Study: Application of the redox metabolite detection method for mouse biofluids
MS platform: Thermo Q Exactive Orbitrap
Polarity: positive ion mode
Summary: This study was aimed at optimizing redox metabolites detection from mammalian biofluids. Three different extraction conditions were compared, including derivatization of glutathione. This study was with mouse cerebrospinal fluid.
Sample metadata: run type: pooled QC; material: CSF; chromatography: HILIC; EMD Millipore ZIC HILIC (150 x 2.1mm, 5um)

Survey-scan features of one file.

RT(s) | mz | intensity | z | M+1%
7 | 111.117 | 3.6e4 | - | -
8 | 214.091 | 3.7e4 | - | -
10 | 682.596 | 4.4e4 | - | -
10 | 153.139 | 4.4e4 | - | -
11 | 262.165 | 3.9e4 | - | -
13 | 392.168 | 4.2e4 | - | -
13 | 118.065 | 3.6e4 | - | -
13 | 483.409 | 3.2e4 | - | -
13 | 143.107 | 3.0e4 | - | -
13 | 236.113 | 2.6e4 | - | -
14 | 444.308 | 5.1e4 | - | -
14 | 73.076 | 5.0e4 | - | -
14 | 253.923 | 4.6e4 | - | -
14 | 242.284 | 4.3e4 | - | -
14 | 225.196 | 3.7e4 | - | -
14 | 142.134 | 3.7e4 | - | -
14 | 160.181 | 3.4e4 | - | -
17 | 644.510 | 4.3e4 | - | -
17 | 400.254 | 3.6e4 | - | -
17 | 264.253 | 3.3e4 | - | -
17 | 112.087 | 2.6e4 | - | -
19 | 278.269 | 3.6e4 | - | -
19 | 122.060 | 2.9e4 | - | -
20 | 124.112 | 4.5e4 | - | -
20 | 392.373 | 3.6e4 | - | -
20 | 129.102 | 3.5e4 | - | -
20 | 319.895 | 3.5e4 | - | -
20 | 239.128 | 3.2e4 | - | -
20 | 561.415 | 2.8e4 | - | -
20 | 404.235 | 2.6e4 | - | -
22 | 184.889 | 4.1e4 | - | -
22 | 229.086 | 3.2e4 | - | -
22 | 168.150 | 3.1e4 | - | -
22 | 165.113 | 2.9e4 | - | -
22 | 752.514 | 2.8e4 | - | -
22 | 839.786 | 2.6e4 | - | -
23 | 685.615 | 3.5e4 | - | -
23 | 200.165 | 3.4e4 | - | -
23 | 891.818 | 3.1e4 | - | -
23 | 384.310 | 2.9e4 | - | -
